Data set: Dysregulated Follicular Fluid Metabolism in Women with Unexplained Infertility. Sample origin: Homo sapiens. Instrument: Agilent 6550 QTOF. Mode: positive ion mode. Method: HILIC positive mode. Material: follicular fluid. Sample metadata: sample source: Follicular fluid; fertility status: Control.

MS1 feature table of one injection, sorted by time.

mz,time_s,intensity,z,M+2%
610.3167,456,5.2e3,-,-
438.2691,456,5.0e3,-,-
377.2202,456,5.0e3,-,-
608.3375,456,4.9e3,-,-
507.2885,456,4.9e3,-,-
396.2270,456,4.5e3,-,-
365.2176,456,4.5e3,-,-
373.1868,456,4.4e3,-,-
535.2863,456,4.2e3,-,-
162.1106,456,4.2e3,-,-
547.2860,456,4.0e3,-,-
505.2739,456,3.9e3,-,-
438.2374,456,3.8e3,-,-
578.3270,456,3.7e3,-,-
410.2392,456,3.6e3,-,-
270.1897,456,3.5e3,-,-
299.1771,456,3.4e3,-,-
551.3150,456,3.2e3,-,-
341.2217,456,3.2e3,-,-
651.3777,456,3.1e3,-,-
491.2943,456,3.0e3,-,-
229.1630,456,3.0e3,-,-
312.1980,456,2.8e3,-,-
679.3745,456,2.7e3,-,-
521.3057,456,2.7e3,-,-
171.1583,456,2.7e3,-,-
493.2438,456,2.6e3,-,-
228.1804,456,2.5e3,-,-
481.2767,456,2.4e3,-,-
665.3624,456,2.4e3,-,-
492.2827,456,2.4e3,-,-
439.2670,456,2.4e3,-,-
760.5756,456,2.3e3,-,-
533.3054,456,2.3e3,-,-
680.3693,456,2.1e3,-,-
581.2931,456,2.1e3,-,-
435.2246,459,5.9e3,-,-
130.0955,459,5.6e3,-,-
158.0907,459,4.8e3,-,-
130.0850,459,4.7e3,-,-
268.1707,459,4.4e3,-,-
758.5621,459,3.9e3,1,-
462.2684,459,3.7e3,-,-
538.5332,459,3.5e3,-,-
276.1409,459,3.4e3,-,-
202.1781,459,3.4e3,-,-
328.1370,459,2.8e3,-,-
168.1113,459,2.6e3,-,-
606.3234,459,2.5e3,-,-
786.5922,459,2.4e3,-,-
813.6761,459,2.3e3,-,-
129.1008,459,2.2e3,-,-
377.1379,463,8.6e3,-,-
565.5614,463,7.6e3,1,-
128.1166,463,6.2e3,-,-
202.2248,463,4.3e3,-,-
111.0897,463,3.7e3,-,-
367.2006,463,3.6e3,-,-
294.1501,463,3.5e3,-,-
473.2604,463,3.3e3,-,-
485.2846,463,3.2e3,-,-
325.1861,463,3.2e3,-,-
240.1794,463,3.1e3,-,-
213.1684,463,2.8e3,-,-
304.2973,463,2.6e3,-,-
132.1010,463,2.5e3,-,-
474.2344,463,2.5e3,-,-
328.1673,463,2.2e3,-,-
254.1951,463,1.9e3,-,-
248.1103,466,9.4e3,-,-
114.1009,466,9.0e3,-,-
116.0693,466,6.5e3,-,-
234.0940,466,6.1e3,-,-
347.1239,466,4.6e3,-,-
289.0874,466,4.3e3,-,-
518.2739,466,2.7e3,-,-
434.1549,466,2.7e3,-,-
245.1568,466,2.6e3,-,-
782.5618,466,2.4e3,-,-
578.3816,466,2.1e3,-,-
380.2524,466,2.1e3,-,-
309.1795,470,6.4e3,-,-
344.1305,470,6.3e3,-,-
310.1578,470,6.2e3,-,-
251.0776,470,4.4e3,-,-
257.1580,470,2.8e3,-,-
515.3150,470,2.7e3,-,-
125.0695,470,2.6e3,-,-
188.1373,470,2.4e3,-,-
141.1004,470,2.3e3,-,-
141.0644,470,2.2e3,-,-
341.1376,470,2.2e3,-,-
532.4315,470,2.1e3,-,-
545.2771,470,2.0e3,-,-
497.2439,470,2.0e3,-,-
276.0869,473,9.0e3,-,-
326.1232,473,4.9e3,-,-
531.4026,473,4.6e3,-,-
164.9284,473,4.1e3,-,-
170.0904,473,3.1e3,-,-
